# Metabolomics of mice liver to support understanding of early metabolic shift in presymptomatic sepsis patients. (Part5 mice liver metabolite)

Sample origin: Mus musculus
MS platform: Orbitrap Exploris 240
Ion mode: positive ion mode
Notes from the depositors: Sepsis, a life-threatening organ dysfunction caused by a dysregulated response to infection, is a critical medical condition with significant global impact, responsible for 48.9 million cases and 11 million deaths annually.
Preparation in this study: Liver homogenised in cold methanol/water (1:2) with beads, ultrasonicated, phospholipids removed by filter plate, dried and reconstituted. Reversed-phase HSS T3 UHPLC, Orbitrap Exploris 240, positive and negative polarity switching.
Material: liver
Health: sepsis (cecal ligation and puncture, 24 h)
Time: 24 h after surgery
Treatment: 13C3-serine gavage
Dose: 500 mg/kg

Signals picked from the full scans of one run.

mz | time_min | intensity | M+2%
959.953 | 7.19 | 9.7e5 | -
685.253 | 7.19 | 8.9e5 | -
824.568 | 7.19 | 8.4e5 | -
732.839 | 7.19 | 7.7e5 | -
806.059 | 7.19 | 7.7e5 | -
659.856 | 7.19 | 7.4e5 | -
824.444 | 7.19 | 6.9e5 | -
888.485 | 7.19 | 6.6e5 | -
567.814 | 7.19 | 6.5e5 | -
742.092 | 7.19 | 5.9e5 | -
782.955 | 7.19 | 5.7e5 | -
707.382 | 7.19 | 5.2e5 | -
573.287 | 7.19 | 4.7e5 | -
888.358 | 7.19 | 4.4e5 | -
843.220 | 7.19 | 4.2e5 | -
734.841 | 7.19 | 2.8e5 | -
789.874 | 7.20 | 2.0e6 | -
672.183 | 7.20 | 2.0e6 | -
672.985 | 7.20 | 1.7e6 | -
711.088 | 7.20 | 1.6e6 | -
789.985 | 7.20 | 1.6e6 | -
710.988 | 7.20 | 1.5e6 | -
789.763 | 7.20 | 1.3e6 | -
698.413 | 7.20 | 1.3e6 | -
560.654 | 7.20 | 1.3e6 | -
711.288 | 7.20 | 1.2e6 | -
711.189 | 7.20 | 1.2e6 | -
560.487 | 7.20 | 1.0e6 | -
710.888 | 7.20 | 1.0e6 | -
921.501 | 7.20 | 8.0e5 | -
845.722 | 7.20 | 7.6e5 | -
842.970 | 7.20 | 6.8e5 | -
790.213 | 7.20 | 6.8e5 | -
560.321 | 7.20 | 6.1e5 | -
97.076 | 7.20 | 6.0e5 | -
733.508 | 7.20 | 5.9e5 | -
560.988 | 7.20 | 5.9e5 | -
806.688 | 7.20 | 5.8e5 | -
74.096 | 7.20 | 5.4e5 | -
833.443 | 7.20 | 4.8e5 | -
888.732 | 7.20 | 4.1e5 | -
716.381 | 7.20 | 3.6e5 | -
84.960 | 7.20 | 2.4e5 | -
163.977 | 7.20 | 2.3e5 | -
629.031 | 7.21 | 1.4e6 | -
857.986 | 7.21 | 1.2e6 | -
686.791 | 7.21 | 1.2e6 | -
770.404 | 7.21 | 1.0e6 | -
686.591 | 7.21 | 9.4e5 | -
857.735 | 7.21 | 8.3e5 | -
686.992 | 7.21 | 8.1e5 | -
710.786 | 7.21 | 6.2e5 | -
646.622 | 7.21 | 2.9e5 | -
547.312 | 7.22 | 1.7e6 | -
315.168 | 7.22 | 1.6e6 | -
749.426 | 7.22 | 1.3e6 | -
756.829 | 7.22 | 1.2e6 | -
756.629 | 7.22 | 1.2e6 | -
825.210 | 7.22 | 9.9e5 | -
756.229 | 7.22 | 7.3e5 | -
757.030 | 7.22 | 6.9e5 | -
759.952 | 7.22 | 4.6e5 | -
830.050 | 7.22 | 3.4e5 | -
852.460 | 7.22 | 3.1e5 | -
710.270 | 7.23 | 2.0e6 | -
327.170 | 7.23 | 1.7e6 | -
828.647 | 7.23 | 1.5e6 | -
673.369 | 7.23 | 1.4e6 | -
825.465 | 7.23 | 1.1e6 | -
199.094 | 7.23 | 1.1e6 | -
103.039 | 7.23 | 8.9e5 | -
817.470 | 7.23 | 8.5e5 | -
925.521 | 7.23 | 6.0e5 | -
836.966 | 7.23 | 5.2e5 | -
776.921 | 7.23 | 2.9e5 | -
101.060 | 7.23 | 2.4e5 | -
332.197 | 7.24 | 1.9e6 | -
827.645 | 7.24 | 1.5e6 | -
870.992 | 7.24 | 1.1e6 | -
709.553 | 7.24 | 1.0e6 | -
686.391 | 7.24 | 1.0e6 | -
746.709 | 7.24 | 9.9e5 | -
710.413 | 7.24 | 9.6e5 | -
155.047 | 7.24 | 9.1e5 | -
177.112 | 7.24 | 8.8e5 | -
746.567 | 7.24 | 8.4e5 | -
746.853 | 7.24 | 7.8e5 | -
870.827 | 7.24 | 7.5e5 | -
649.111 | 7.24 | 7.4e5 | -
746.996 | 7.24 | 6.7e5 | -
649.361 | 7.24 | 6.6e5 | -
741.841 | 7.24 | 6.5e5 | -
741.697 | 7.24 | 6.2e5 | -
649.486 | 7.24 | 5.0e5 | -
837.129 | 7.24 | 4.9e5 | -
742.129 | 7.24 | 4.5e5 | -
741.553 | 7.24 | 4.4e5 | -
712.415 | 7.24 | 3.3e5 | -
797.424 | 7.24 | 2.9e5 | -
595.837 | 7.24 | 2.8e5 | -
909.837 | 7.24 | 2.8e5 | -
431.266 | 7.24 | 2.5e5 | -
830.147 | 7.25 | 2.0e6 | -
711.842 | 7.25 | 1.6e6 | -
712.128 | 7.25 | 1.3e6 | -
711.986 | 7.25 | 1.3e6 | -
712.272 | 7.25 | 8.5e5 | -
711.697 | 7.25 | 8.2e5 | -
649.236 | 7.25 | 8.0e5 | -
829.980 | 7.25 | 6.7e5 | -
861.489 | 7.25 | 6.3e5 | -
818.306 | 7.25 | 4.6e5 | -
392.255 | 7.27 | 1.2e6 | -
179.107 | 7.27 | 6.5e5 | -
689.394 | 7.27 | 5.4e5 | -
151.112 | 7.27 | 4.8e5 | -
211.094 | 7.28 | 1.7e6 | -
231.207 | 7.28 | 1.6e6 | -
684.943 | 7.28 | 1.0e6 | -
532.327 | 7.28 | 9.0e5 | -
675.388 | 7.28 | 5.5e5 | -
202.144 | 7.28 | 4.1e5 | -
123.117 | 7.28 | 3.0e5 | -
674.986 | 7.28 | 2.2e5 | -
842.053 | 7.29 | 8.8e5 | -
798.928 | 7.29 | 7.4e5 | -
685.087 | 7.29 | 7.4e5 | -
225.043 | 7.29 | 7.3e5 | -
799.098 | 7.29 | 7.0e5 | -
685.368 | 7.29 | 5.4e5 | -
824.645 | 7.29 | 5.2e5 | -
183.102 | 7.29 | 2.7e5 | -
367.238 | 7.30 | 2.0e6 | -
842.251 | 7.30 | 7.4e5 | -
842.449 | 7.30 | 6.4e5 | -
227.125 | 7.32 | 1.5e6 | -
172.133 | 7.32 | 1.5e6 | -
505.266 | 7.32 | 1.3e6 | -
155.107 | 7.32 | 8.6e5 | -
358.270 | 7.33 | 7.8e5 | -
774.449 | 7.33 | 6.5e5 | -
826.945 | 7.35 | 1.9e6 | -
808.415 | 7.35 | 1.0e6 | -
843.727 | 7.35 | 9.4e5 | -
843.981 | 7.35 | 8.0e5 | -
839.326 | 7.37 | 1.3e6 | -
839.394 | 7.37 | 1.3e6 | -
783.501 | 7.37 | 1.2e6 | -
255.207 | 7.38 | 1.8e6 | -
783.434 | 7.38 | 1.1e6 | -
254.173 | 7.39 | 1.5e6 | -
774.925 | 7.40 | 2.0e6 | -
885.052 | 7.40 | 1.7e6 | -
688.822 | 7.40 | 1.5e6 | -
688.933 | 7.40 | 1.3e6 | -
804.940 | 7.43 | 1.0e6 | -
829.183 | 7.45 | 1.8e6 | -
890.354 | 7.46 | 1.2e6 | -
839.476 | 7.46 | 1.0e6 | -
796.727 | 7.46 | 9.5e5 | -
746.907 | 7.47 | 1.5e6 | -
826.577 | 7.47 | 1.3e6 | -
309.227 | 7.47 | 8.4e5 | -
771.739 | 7.48 | 1.3e6 | -
857.337 | 7.48 | 1.1e6 | -
203.086 | 7.48 | 1.1e6 | -
963.795 | 7.50 | 1.7e6 | -
758.269 | 7.50 | 9.3e5 | -
163.133 | 7.53 | 3.3e5 | -
814.430 | 7.55 | 3.3e5 | -
158.027 | 7.56 | 9.5e5 | -
287.149 | 7.59 | 1.9e6 | -
214.180 | 7.59 | 1.8e6 | -
268.188 | 7.59 | 7.0e5 | -
799.901 | 7.59 | 5.1e5 | -
876.102 | 7.61 | 3.8e5 | -
203.128 | 7.62 | 1.3e6 | -
461.291 | 7.62 | 5.8e5 | -
683.879 | 7.65 | 1.9e6 | -
820.454 | 7.65 | 1.7e6 | -
381.254 | 7.65 | 1.2e6 | -
820.654 | 7.65 | 1.1e6 | -
819.651 | 7.65 | 1.1e6 | -
155.107 | 7.66 | 5.6e5 | -
257.222 | 7.68 | 1.2e6 | -
384.296 | 7.68 | 8.4e5 | -
337.116 | 7.68 | 8.0e5 | -
163.075 | 7.68 | 7.9e5 | -
367.269 | 7.68 | 6.1e5 | -
259.238 | 7.71 | 1.5e6 | -
299.062 | 7.73 | 1.2e6 | -
378.212 | 7.74 | 1.2e6 | -
495.224 | 7.74 | 1.1e6 | -
266.152 | 7.75 | 1.9e6 | -
298.178 | 7.75 | 1.4e6 | -
243.195 | 7.75 | 1.3e6 | -
227.212 | 7.75 | 7.9e5 | -
135.080 | 7.76 | 1.9e6 | -
107.049 | 7.76 | 1.1e6 | -
109.101 | 7.76 | 1.1e6 | -
